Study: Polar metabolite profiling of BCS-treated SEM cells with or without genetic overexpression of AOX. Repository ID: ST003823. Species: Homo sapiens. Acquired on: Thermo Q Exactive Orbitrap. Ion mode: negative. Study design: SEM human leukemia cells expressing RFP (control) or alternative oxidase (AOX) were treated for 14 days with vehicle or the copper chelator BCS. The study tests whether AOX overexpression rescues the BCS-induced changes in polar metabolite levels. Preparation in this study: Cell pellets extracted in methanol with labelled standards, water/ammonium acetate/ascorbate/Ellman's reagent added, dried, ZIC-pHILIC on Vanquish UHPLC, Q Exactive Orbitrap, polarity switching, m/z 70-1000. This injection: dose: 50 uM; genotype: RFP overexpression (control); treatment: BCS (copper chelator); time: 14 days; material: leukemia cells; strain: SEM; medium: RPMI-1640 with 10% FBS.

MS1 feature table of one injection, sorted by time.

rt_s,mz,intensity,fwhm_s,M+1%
430,378.988,2.5e5,8,-
430,342.983,8.7e4,9,-
430,113.036,1.1e6,10,-
430,119.035,1.0e6,9,-
430,120.999,8.9e5,10,-
430,177.040,6.8e5,84,8
430,593.959,6.1e5,9,35
430,171.103,3.1e5,95,-
430,390.048,2.7e5,9,-
430,91.249,2.4e5,10,-
430,203.020,2.3e5,9,-
430,207.051,2.2e5,44,-
430,187.025,2.0e5,9,-
430,372.971,1.9e5,9,-
430,153.992,1.4e5,9,-
430,201.113,1.3e5,48,-
430,768.948,1.3e5,7,-
430,277.056,9.6e4,7,-
430,154.996,9.6e4,6,-
430,229.986,8.5e4,6,-
430,389.052,6.5e4,24,-
430,289.056,6.4e4,6,-
430,407.063,6.2e4,4,-
430,74.025,5.7e4,9,-
432,565.005,5.2e5,7,31
432,363.039,1.7e5,9,-
432,373.022,1.4e5,15,-
432,229.083,9.4e4,9,-
432,341.994,6.9e4,7,-
432,153.067,5.7e5,12,-
432,122.007,2.6e5,12,-
432,368.983,2.6e5,9,-
432,364.809,2.4e5,8,-
432,116.035,2.4e5,15,-
432,292.011,2.3e5,9,-
432,322.997,2.3e5,10,18
432,273.072,2.2e5,9,-
432,319.048,2.0e5,7,-
432,381.969,1.8e5,9,-
432,564.009,1.8e5,6,-
432,334.990,1.5e5,12,-
432,423.060,1.3e5,15,-
432,275.041,1.3e5,9,-
432,293.051,1.1e5,9,-
432,558.022,8.6e4,9,-
432,111.020,8.5e4,33,-
432,191.039,8.4e4,45,-
432,240.012,8.0e4,6,-
432,287.041,7.8e4,10,-
432,371.974,7.1e4,3,-
432,286.057,6.9e4,6,-
432,388.969,6.8e4,9,-
432,344.041,6.2e4,4,-
432,372.026,5.6e4,9,-
433,364.944,4.1e5,9,19
433,518.962,3.7e5,9,22
433,579.001,2.2e5,9,-
433,304.067,9.6e4,6,-
433,533.984,9.4e4,10,-
433,123.999,1.2e6,12,9
433,116.072,1.1e6,15,-
433,241.020,5.7e5,8,-
433,365.009,5.2e5,7,-
433,142.015,4.7e5,12,-
433,197.031,2.9e5,10,-
433,157.087,2.9e5,94,-
433,110.025,2.1e5,89,-
433,126.020,1.9e5,10,-
433,191.027,1.3e5,12,-
433,298.003,1.2e5,9,-
433,197.046,1.2e5,6,-
433,153.991,1.1e5,9,-
433,123.056,9.5e4,12,-
433,280.069,8.6e4,9,-
433,293.997,8.3e4,18,-
433,595.954,8.2e4,6,-
433,336.987,6.4e4,7,-
433,112.012,6.0e4,6,-
433,278.013,5.8e4,10,-
433,244.007,5.7e4,6,-
433,571.017,5.6e4,7,-
435,431.095,1.3e5,9,-
435,296.476,1.3e5,8,-
435,241.035,8.4e4,10,-
435,485.078,7.1e4,7,-
435,121.029,1.2e6,19,10
435,152.996,6.7e5,10,-
435,150.002,6.3e5,10,-
435,165.067,3.4e5,10,-
435,294.993,3.2e5,15,8
435,406.993,2.5e5,7,19
435,425.003,2.1e5,7,-
435,318.932,2.0e5,9,-
435,493.063,1.9e5,7,-
435,502.980,1.7e5,5,-
435,274.481,1.5e5,6,-
435,213.186,1.2e5,42,-
435,103.040,9.3e4,94,-
435,135.045,9.1e4,51,-
435,143.035,8.3e4,44,-
